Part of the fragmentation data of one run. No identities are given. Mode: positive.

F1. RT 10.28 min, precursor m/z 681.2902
226.9575[0.40]
246.7676[0.63]
306.9015[0.40]
317.1240[0.42]
320.8526[0.43]
433.2448[0.45]
493.2542[0.71]
521.2980[0.60]
547.2634[0.42]
565.2643[0.85]
567.2859[0.42]
579.3036[0.80]
593.3085[1.00]
594.3215[0.76]
595.3223[0.96]
596.3110[0.70]
607.3919[0.49]
609.3259[0.45]
621.3137[0.50]
635.2903[0.97]
677.4465[0.56]
679.4048[0.74]

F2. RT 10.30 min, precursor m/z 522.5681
151.0835[0.36]
182.9771[0.30]
184.8867[0.31]
226.9426[0.37]
243.0549[0.34]
249.0047[0.32]
286.8980[0.37]
288.1094[0.33]
288.9207[0.31]
311.9248[0.35]
320.8676[1.00]
360.0396[0.32]
388.8543[0.79]
430.9196[0.32]
456.1787[0.32]
485.3395[0.30]
489.8000[0.31]
499.2132[0.33]
518.7753[0.34]
519.3330[0.31]
519.5507[0.47]
520.5717[0.72]

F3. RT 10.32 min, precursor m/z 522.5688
133.9863[0.29]
158.9679[0.28]
184.8894[0.63]
184.9370[0.32]
200.1954[0.31]
216.9311[0.33]
252.8751[0.51]
264.1133[0.31]
270.3146[0.80]
271.3194[1.00]
332.8700[0.33]
354.4241[0.32]
388.8568[0.50]
419.2385[0.35]
424.4706[0.29]
456.8362[0.29]
480.5075[0.29]
486.3667[0.30]
519.4199[0.36]
520.4545[0.42]
520.5776[0.59]
520.7179[0.35]

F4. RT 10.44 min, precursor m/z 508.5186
175.9523[0.30]
226.9559[0.36]
256.2624[0.54]
257.2657[0.28]
270.3236[0.29]
284.2940[0.55]
286.9150[0.31]
290.0316[0.35]
306.8917[0.77]
330.2352[0.29]
334.3529[0.35]
359.7944[0.30]
371.1582[1.00]
374.8794[0.44]
378.0729[0.28]
410.6519[0.38]
437.9800[0.32]
439.1527[0.54]
440.1541[0.28]
475.3210[0.35]
505.3733[0.29]
506.0759[0.34]

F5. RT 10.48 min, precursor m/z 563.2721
123.1237[0.22]
158.9632[0.84]
165.0931[0.32]
226.9518[1.00]
294.9345[0.35]
296.3290[0.23]
362.9262[0.75]
385.0551[0.21]
406.9581[0.25]
430.9126[0.34]
434.2449[0.36]
435.2563[0.33]
447.2164[0.37]
461.2348[0.32]
462.2453[0.25]
531.2842[0.23]
533.8195[0.25]
534.2726[0.24]
535.2863[0.40]
536.2780[0.47]
560.3641[0.29]
561.3896[0.21]

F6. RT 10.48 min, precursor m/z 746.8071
158.9612[0.08]
184.8883[0.05]
201.9591[0.05]
226.9491[0.14]
228.9590[0.06]
242.9372[0.05]
265.9568[0.05]
413.2777[0.05]
502.1841[0.05]
508.3486[0.05]
551.7535[0.06]
565.0672[0.05]
595.3570[0.05]
653.3447[0.07]
693.3539[0.05]
709.1002[0.06]
709.3830[1.00]
710.3796[0.33]
711.3820[0.16]
742.9785[0.06]
743.4668[0.05]
744.8289[0.13]

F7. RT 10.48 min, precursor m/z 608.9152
122.0989[0.53]
226.9458[0.52]
232.1956[0.57]
243.1762[0.55]
272.7045[0.77]
315.1319[0.65]
335.0011[0.53]
337.8557[0.68]
404.9069[0.73]
441.1723[0.52]
441.2600[0.69]
442.8752[0.55]
448.8341[0.55]
465.2738[0.51]
472.7940[0.57]
512.8862[0.59]
514.6862[0.64]
530.5414[0.77]
602.4532[0.55]
603.6980[0.52]
606.9081[1.00]
607.3922[0.96]

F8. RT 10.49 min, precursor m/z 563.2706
158.9668[0.31]
226.9509[0.87]
294.9381[0.21]
362.9251[1.00]
420.2266[0.30]
430.9101[0.42]
433.2325[0.24]
435.2562[0.54]
447.2153[0.34]
448.2575[0.22]
461.2306[0.44]
506.2405[0.25]
507.2769[0.23]
517.2641[0.20]
534.2687[0.30]
535.2701[0.56]
535.3063[0.28]
536.2891[0.24]
537.2720[0.23]
537.3085[0.18]
561.3446[0.18]
561.3931[0.20]

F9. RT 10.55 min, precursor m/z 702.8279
137.1352[0.09]
144.9220[0.08]
158.0181[0.08]
158.9648[0.27]
190.1313[0.09]
197.1097[0.08]
226.9533[1.00]
227.9481[0.10]
228.9618[0.11]
241.0980[0.08]
252.8825[0.08]
282.9810[0.08]
362.9243[0.22]
430.9135[0.64]
486.3398[0.11]
490.2979[0.08]
498.8972[0.30]
499.9042[0.08]
566.8993[0.16]
633.4952[0.10]
698.9714[0.08]
699.5345[0.08]

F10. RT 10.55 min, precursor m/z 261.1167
162.0868[0.71]
202.8707[0.59]
259.1140[1.00]

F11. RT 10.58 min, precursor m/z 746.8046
158.9713[0.06]
185.8858[0.03]
208.0545[0.03]
216.9402[0.05]
226.9481[0.09]
227.9667[0.04]
289.9305[0.03]
320.8695[0.04]
442.8880[0.05]
447.9035[0.04]
472.9045[0.03]
494.5742[0.04]
540.8979[0.06]
550.7264[0.03]
569.7662[0.03]
598.2752[0.04]
610.9446[0.04]
709.3834[1.00]
710.3854[0.37]
711.3806[0.14]
723.3167[0.04]
744.8275[0.05]

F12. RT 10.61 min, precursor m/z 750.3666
226.9523[0.05]
653.3141[0.04]
693.3506[0.04]
695.3530[0.04]
709.3797[1.00]
710.3812[0.60]
711.3792[0.60]
712.3818[0.28]
713.3821[0.05]
746.8380[0.07]
747.8518[0.04]

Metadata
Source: Cyanobacteria
Instrument: maXis
Preparation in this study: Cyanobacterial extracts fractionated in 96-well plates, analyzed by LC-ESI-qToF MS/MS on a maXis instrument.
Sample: method: LC-ESI-qToF MS/MS, maXis
Study: Cyanobacteria
Repository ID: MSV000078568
